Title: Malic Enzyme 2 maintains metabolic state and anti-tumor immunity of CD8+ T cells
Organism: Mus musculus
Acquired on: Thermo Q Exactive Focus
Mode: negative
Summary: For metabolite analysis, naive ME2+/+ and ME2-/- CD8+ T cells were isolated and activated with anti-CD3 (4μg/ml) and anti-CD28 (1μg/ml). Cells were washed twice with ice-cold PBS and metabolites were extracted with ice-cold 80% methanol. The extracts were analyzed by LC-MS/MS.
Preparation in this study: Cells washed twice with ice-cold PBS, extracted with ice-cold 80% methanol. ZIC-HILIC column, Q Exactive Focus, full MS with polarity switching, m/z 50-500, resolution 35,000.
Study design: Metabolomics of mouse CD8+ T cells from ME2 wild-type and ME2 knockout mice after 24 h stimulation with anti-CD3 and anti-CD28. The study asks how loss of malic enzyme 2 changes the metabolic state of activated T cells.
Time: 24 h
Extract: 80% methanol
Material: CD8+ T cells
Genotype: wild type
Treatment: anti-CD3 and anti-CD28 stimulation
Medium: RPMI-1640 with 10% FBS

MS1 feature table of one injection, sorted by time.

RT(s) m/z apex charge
955 159.010 2.2e5 -
956 134.047 3.9e5 -
956 356.104 1.4e5 -
958 73.030 7.5e5 -
959 99.007 1.3e6 -
959 296.083 1.4e5 -
960 83.025 1.1e6 -
960 109.041 3.5e5 -
961 191.020 4.6e5 -
961 202.027 3.0e5 -
962 114.936 2.1e6 -
962 99.006 1.3e6 -
962 146.966 7.7e5 -
962 174.947 4.6e5 -
963 566.626 2.2e5 -
963 260.893 2.0e5 -
963 306.077 1.7e5 -
965 76.970 1.4e6 -
965 224.916 2.7e5 -
966 121.030 9.8e5 -
966 178.984 1.4e5 -
967 127.001 1.0e6 -
968 99.007 1.1e6 -
968 123.902 1.4e5 -
968 114.936 2.0e6 -
968 76.970 1.5e6 -
968 121.030 1.0e6 -
971 76.970 1.5e6 -
972 133.014 5.0e5 -
975 202.988 9.8e5 -
975 109.041 1.7e5 -
975 91.030 1.5e5 -
976 394.852 1.4e5 -
977 106.041 1.0e6 -
977 244.906 1.4e5 -
977 132.057 1.4e5 -
979 127.001 8.7e5 -
979 141.021 1.7e5 -
980 194.938 1.8e5 -
981 114.936 1.7e6 -
981 171.139 9.3e5 -
981 75.009 4.4e5 -
982 219.008 2.6e5 -
983 217.000 3.5e5 -
983 96.960 2.9e5 -
984 99.007 1.0e6 -
984 202.027 3.6e5 -
984 240.965 1.7e5 -
985 106.041 9.0e5 -
985 88.988 2.0e5 -
986 625.188 7.6e5 1
989 304.919 1.5e5 -
989 276.941 3.5e5 -
990 171.139 9.4e5 -
992 114.937 1.2e6 -
992 262.908 1.8e5 -
992 328.880 1.7e5 -
993 106.041 1.1e6 -
993 222.915 1.8e5 -
995 114.936 1.5e6 -
995 236.949 2.6e5 -
996 88.041 2.3e5 -
997 121.030 1.1e6 -
997 127.001 8.9e5 -
997 132.982 6.9e5 -
998 115.040 7.6e5 -
999 90.971 2.1e5 -
999 280.957 2.0e5 -
1000 191.020 6.4e5 -
1000 116.072 3.4e5 -
1000 264.947 2.5e5 -
1003 171.103 7.6e5 -
1003 220.996 4.4e5 -
1003 216.998 1.4e5 -
1005 121.030 1.0e6 -
1005 129.056 4.3e5 -
1006 114.936 1.1e6 -
1006 346.929 1.6e5 -
1007 216.997 1.4e5 -
1008 217.009 1.5e5 -
1009 160.977 1.7e5 -
1010 111.009 1.5e5 -
1010 202.026 4.2e5 -
1011 191.020 7.1e5 -
1012 76.970 1.3e6 -
1014 218.007 1.3e6 -
1014 75.009 4.7e5 -
1015 131.083 1.6e6 -
1015 143.072 2.4e5 -
1016 130.088 6.8e5 -
1017 374.993 1.9e5 -
1017 216.996 1.3e5 -
1018 254.959 2.3e5 -
1018 216.061 1.7e5 -
1019 76.970 1.4e6 -
1019 176.936 1.1e6 -
1019 251.042 1.6e5 -
1020 172.958 1.7e6 -
1020 121.030 1.1e6 -
1020 115.040 7.5e5 -
1020 155.002 6.0e5 -
1020 213.086 6.0e5 1
1020 179.038 3.0e5 -
1020 279.923 2.8e5 -
1020 289.072 1.8e5 -
1020 171.075 1.7e5 -
1020 285.155 1.4e5 -
1020 75.009 4.4e5 -
1021 218.999 1.6e5 -
1022 171.139 1.0e6 -
1023 176.936 1.4e6 -
1024 76.970 1.5e6 -
1024 202.988 1.1e6 -
1024 154.948 7.2e5 -
1024 115.040 6.8e5 -
1024 106.041 5.3e5 -
1024 202.027 4.0e5 -
1024 166.984 3.9e5 -
1024 198.984 1.5e5 -
1027 176.936 1.3e6 -
1028 176.984 8.9e5 -
1030 146.966 8.1e5 -
1030 106.041 7.5e5 -
1030 109.041 2.0e5 -
1032 76.970 1.5e6 -
1032 121.030 1.1e6 -
1032 115.040 8.0e5 -
1033 154.948 8.4e5 -
1033 179.038 3.1e5 -
1034 78.959 2.2e6 -
1034 274.904 1.6e5 -
1035 198.918 1.8e5 -
1036 115.040 8.6e5 -
1037 155.002 7.2e5 -
1038 176.936 1.4e6 -
1038 154.948 8.3e5 -
1038 114.936 7.8e5 -
1039 121.030 1.1e6 -
1039 73.030 6.7e5 -
1039 166.984 4.7e5 -
1039 202.027 4.3e5 -
1039 279.923 2.3e5 -
1039 242.221 1.8e5 -
1040 106.041 1.3e6 -
1042 76.970 1.6e6 -
1042 154.948 7.8e5 -
1043 176.936 1.2e6 -
1047 115.040 8.4e5 -
1049 76.970 1.8e6 -
1050 106.041 6.6e5 -
1051 146.966 8.4e5 -
1052 78.959 2.0e6 -
1052 132.982 5.4e5 -
1052 278.001 2.0e5 -
1053 121.030 1.0e6 -
1053 154.948 9.4e5 -
1054 76.970 1.6e6 -
1054 155.002 7.6e5 -
1054 143.108 4.5e5 -
1054 279.922 2.1e5 -
1055 171.103 6.7e5 -
1055 195.087 4.7e5 -
1055 179.038 3.3e5 -
1055 235.079 2.6e5 -
1055 301.051 1.9e5 -
1056 255.108 6.5e5 1
1056 277.090 1.7e5 -
1057 178.060 4.0e5 -
1058 293.064 2.1e5 -
1059 156.078 3.0e5 -
1059 331.094 1.6e5 -
1061 178.984 2.1e5 -
1061 146.102 1.5e5 -
1061 174.102 1.5e5 -
1061 196.995 1.5e6 -
1061 171.139 9.8e5 -
1061 73.030 6.3e5 -
1061 227.102 2.8e5 -
1062 129.056 4.6e5 -
1062 254.961 1.4e5 -
1063 76.970 1.7e6 -
1063 145.098 1.6e6 -
1064 121.030 1.1e6 -
1064 154.948 1.0e6 -
1065 76.970 1.5e6 -
1068 145.098 1.3e6 -
1068 121.030 1.0e6 -
1070 132.982 4.7e5 -
1071 106.041 6.5e5 -
1072 78.959 1.7e6 -
1073 171.103 6.6e5 -
1074 76.970 1.8e6 -
1074 127.001 5.8e5 -
1075 78.959 1.7e6 -
1075 155.002 7.1e5 -
1075 96.978 3.4e5 -
1075 174.955 2.4e5 -
1076 176.984 8.0e5 -
1077 130.088 5.9e5 -
1080 106.041 1.1e6 -
1080 109.041 2.2e5 -
1081 216.997 1.4e5 -
1082 76.970 1.8e6 -
1082 95.980 4.5e5 -
1082 179.038 3.4e5 -
1082 115.040 7.6e5 -
1084 121.030 1.1e6 -
1084 73.030 6.0e5 1
1085 78.959 1.7e6 -
1086 154.948 9.9e5 -
1086 155.002 7.9e5 -
1087 132.982 5.5e5 -
1088 178.984 2.2e5 -
1090 76.970 1.6e6 -
1092 78.959 1.5e6 -
1092 178.985 1.8e5 -
1093 115.040 8.1e5 -
1093 155.002 6.9e5 -
1093 138.020 5.3e5 -
1093 154.948 9.3e5 -
1094 76.970 1.6e6 -
1096 176.984 7.6e5 -
1096 155.002 6.7e5 -
1096 171.103 6.4e5 -
1097 76.970 1.6e6 -
1097 106.041 1.2e6 -
1097 83.025 8.6e5 -
1097 109.041 2.5e5 -
1097 103.040 1.3e5 -
1098 121.030 1.1e6 -
1098 91.030 1.4e5 -
1099 115.040 8.4e5 -
1099 155.002 6.4e5 -
1100 154.948 9.5e5 -
1101 179.038 3.0e5 -
1102 76.970 1.5e6 -
1104 73.030 6.1e5 -
1104 154.948 9.1e5 -
1105 106.041 8.7e5 -
1105 83.025 8.2e5 -
1107 172.958 2.2e6 -
1107 155.002 7.5e5 -
1108 78.959 1.5e6 -
1109 76.970 1.6e6 -
1110 171.139 9.2e5 -
1111 75.009 4.0e5 -
1112 154.948 9.9e5 -
1113 115.040 8.3e5 -
1113 95.980 4.4e5 -
1113 201.021 3.4e5 -
1113 279.922 1.3e5 -
1115 75.009 4.2e5 -
1116 171.103 6.7e5 -
1116 216.997 1.3e5 -
1117 129.056 4.3e5 1
1118 154.948 1.0e6 -
1118 176.984 6.9e5 -
1118 217.009 1.4e5 -
1119 143.108 4.8e5 -
1120 78.959 1.5e6 -
1120 130.088 5.3e5 -
1121 76.970 1.5e6 -
1121 171.139 9.3e5 -
1121 171.103 6.9e5 -
1124 178.984 2.0e5 -
1124 176.984 6.9e5 -
1124 179.038 3.1e5 -
1125 109.041 3.2e5 -
1125 91.030 2.1e5 -
1125 107.025 1.3e5 -
1126 260.925 2.8e5 -
1127 154.948 9.8e5 -
1129 91.030 1.8e5 -
1129 92.026 1.5e5 -
1129 82.030 1.5e5 -
1129 122.036 1.5e5 -
1132 154.948 1.0e6 -
1132 115.040 8.0e5 -
1135 78.959 1.5e6 -
1135 202.988 1.0e6 -
1135 75.009 4.3e5 -
1135 95.980 4.2e5 -
1135 121.030 1.1e6 -
1135 176.984 6.9e5 -
1136 254.962 1.6e5 -
1137 73.030 6.0e5 -
1138 176.936 1.3e6 -
1139 171.103 7.4e5 -
1139 146.966 6.0e5 -
1142 115.040 8.5e5 -
1142 73.030 5.8e5 -
1143 155.002 7.4e5 -
1143 171.103 7.0e5 -
1144 171.140 8.9e5 -
1144 191.020 3.3e5 -
1146 178.984 2.0e5 -
1146 254.961 1.5e5 -
1148 76.970 1.5e6 -
1148 154.948 1.1e6 -
1149 258.927 1.7e6 -
1149 171.103 7.3e5 -
1149 130.088 5.2e5 -
1152 127.001 4.9e5 -
1153 76.970 1.5e6 -
1153 115.040 8.1e5 -
1153 155.002 7.7e5 -
1154 129.056 4.0e5 -
1155 174.993 2.4e6 -
1155 202.988 1.0e6 -
1156 76.970 1.5e6 -
1156 121.030 1.1e6 -
1156 176.984 6.4e5 -
1156 146.966 6.1e5 -
1159 76.970 1.4e6 -
1159 96.978 2.8e5 -
1160 73.030 6.0e5 -
1160 259.928 2.4e5 -
1160 254.962 1.7e5 -
1160 94.982 1.3e5 -
1161 106.041 7.3e5 -
1162 146.966 5.6e5 -
1163 73.030 5.9e5 -
1166 155.002 6.9e5 -
1166 176.984 5.8e5 -
1167 201.021 2.4e5 -
1167 78.959 1.4e6 -
1167 73.030 5.5e5 -
1168 154.948 1.1e6 -
1168 132.982 4.5e5 -
1168 277.007 1.3e5 -
1169 171.139 1.0e6 -
1169 359.016 1.7e5 -
1170 178.984 1.8e5 -
1171 121.030 1.1e6 -
1171 179.038 3.1e5 1
1172 76.970 1.5e6 -
1172 78.959 1.3e6 -
1172 119.035 1.8e5 -
1173 176.984 6.0e5 -
1174 154.948 1.1e6 -
1175 96.978 2.6e5 -
1176 201.021 2.9e5 -
1177 76.970 1.5e6 -
1177 210.960 2.4e5 -
1178 179.038 2.8e5 -
1179 115.040 9.2e5 -
1179 73.030 6.0e5 -
1179 157.087 4.0e5 1
1179 194.906 1.7e5 -
1183 252.970 4.3e5 -
1184 176.984 6.4e5 -
1185 76.970 1.4e6 -
1185 202.027 7.2e5 -
1186 155.002 8.1e5 -
1187 154.948 1.1e6 -
1187 115.040 9.4e5 -
1187 171.103 7.6e5 -
1188 179.038 3.2e5 -
1188 76.970 1.6e6 -
1189 121.030 1.1e6 -
1189 185.119 1.8e5 -
1189 338.894 1.6e5 -
1189 217.010 1.3e5 -
1191 78.959 1.2e6 -
1191 178.984 1.8e5 -
1193 121.030 1.1e6 -
1193 91.030 1.7e5 -
1195 176.936 1.2e6 -
1195 96.978 2.8e5 -
1196 76.970 1.4e6 -
1196 203.030 1.6e5 -
1197 174.993 2.0e6 -
1197 154.948 1.1e6 -
1197 203.023 9.7e5 -
1198 121.030 1.1e6 -
1199 171.103 7.6e5 -
1200 176.984 6.4e5 -
1201 154.948 1.1e6 -
1204 121.030 1.1e6 -
1205 76.970 1.5e6 -
1205 194.982 2.2e5 -
1206 176.984 5.6e5 -
1207 96.970 2.4e6 -
1207 115.040 9.2e5 -
1208 217.000 3.3e5 -
1209 179.038 2.9e5 -
1209 178.984 1.5e5 -
1210 171.103 6.7e5 -
1211 130.088 4.8e5 -
1212 76.970 1.5e6 -
1212 154.948 1.2e6 -
1213 121.030 1.1e6 -
1213 78.959 1.1e6 -
1214 109.041 3.8e5 1
1214 107.025 2.3e5 -
1214 122.036 1.9e5 -
1217 154.948 1.2e6 -
1217 202.988 8.8e5 -
1217 155.002 8.1e5 -
1217 159.015 2.4e5 -
